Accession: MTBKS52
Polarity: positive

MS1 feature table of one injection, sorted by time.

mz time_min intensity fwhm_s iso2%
712.343 7.63 2.7e1 7 -
489.331 7.63 2.6e1 8 -
109.108 7.63 1.3e1 10 -
569.323 7.64 6.5e1 4 -
237.143 7.64 3.1e1 4 -
1097.462 7.64 3.0e1 4 -
150.138 7.64 2.5e1 3 -
158.000 7.64 1.7e1 6 -
107.091 7.64 1.4e1 8 -
159.118 7.64 6.2e1 11 -
362.279 7.64 5.4e1 3 -
376.288 7.64 4.4e1 11 -
135.120 7.64 4.4e1 10 -
720.354 7.64 4.4e1 5 -
167.146 7.64 2.5e1 3 -
597.270 7.64 2.4e1 5 -
151.111 7.64 2.3e1 6 -
736.328 7.64 2.2e1 9 -
121.103 7.64 2.0e1 14 -
111.082 7.64 1.3e1 7 -
130.968 7.65 4.3e1 2 -
133.105 7.65 4.3e1 13 -
389.146 7.65 3.5e1 5 -
710.347 7.65 2.2e1 5 -
105.076 7.65 1.6e1 7 -
779.255 7.65 1.4e1 6 -
177.126 7.66 5.8e1 10 -
426.144 7.66 2.8e1 3 -
480.188 7.66 2.4e1 6 -
214.143 7.66 1.3e1 3 -
111.985 7.70 1.8e1 4 -
141.962 7.71 3.4e1 8 -
139.987 7.71 1.4e1 5 -
171.992 7.72 1.3e1 4 -
133.102 7.73 2.4e1 5 -
271.077 7.74 6.8e1 6 -
119.090 7.74 3.3e1 10 -
453.253 7.75 5.8e1 5 -
485.206 7.75 4.9e1 6 -
107.085 7.75 1.4e1 2 -
100.515 7.75 1.3e1 8 -
137.134 7.75 3.3e1 3 -
309.092 7.75 1.7e1 5 -
186.954 7.77 3.2e1 12 -
112.964 7.79 1.5e1 6 -
115.966 7.80 1.6e1 3 -
141.963 7.81 4.5e1 14 -
158.002 7.81 3.7e1 4 -
552.291 7.81 3.6e1 8 -
139.990 7.82 1.6e1 3 -
110.023 7.83 2.5e1 13 -
130.010 7.83 2.2e1 9 -
257.221 7.83 2.0e1 3 -
128.956 7.86 5.1e1 22 -
154.987 7.86 2.0e1 10 -
607.267 7.87 2.9e1 3 -
638.192 7.88 5.0e1 4 -
139.994 7.88 1.5e1 5 -
102.019 7.89 1.8e1 9 -
531.263 7.90 2.9e1 6 -
110.020 7.91 2.0e1 3 -
552.299 7.92 4.1e1 6 -
100.510 7.92 1.3e1 7 -
115.971 7.94 2.1e1 5 -
154.991 7.94 1.9e1 6 -
169.977 7.94 1.8e1 16 -
186.956 7.95 4.2e1 10 -
158.005 7.96 3.4e1 19 -
111.991 7.97 2.3e1 8 -
607.267 7.97 4.2e1 6 -
568.289 7.97 3.0e1 6 -
159.962 7.97 1.4e1 4 -
639.199 7.98 4.1e1 6 -
139.989 7.98 1.7e1 5 -
553.304 7.98 1.4e1 5 -
301.246 8.01 6.4e1 4 -
128.956 8.01 4.6e1 7 -
531.264 8.01 4.5e1 4 -
100.516 8.01 2.3e1 5 -
145.931 8.01 1.6e1 6 -
638.193 8.02 4.9e1 5 -
531.252 8.02 3.7e1 9 -
550.271 8.03 6.7e1 14 -
551.285 8.03 1.8e1 5 -
184.982 8.03 1.3e1 4 -
485.260 8.04 1.8e1 6 -
513.256 8.04 1.8e1 3 -
130.011 8.05 2.2e1 22 -
102.019 8.05 1.4e1 7 -
112.021 8.07 4.0e1 20 -
154.998 8.07 1.6e1 4 -
100.512 8.08 1.6e1 5 -
100.514 8.08 1.7e1 13 -
113.969 8.11 6.5e1 85 -
141.965 8.12 4.6e1 5 -
128.953 8.13 6.2e1 4 -
154.996 8.21 1.8e1 4 -
112.969 8.23 1.6e1 7 -
112.962 8.24 1.5e1 9 -
141.961 8.26 4.5e1 6 -
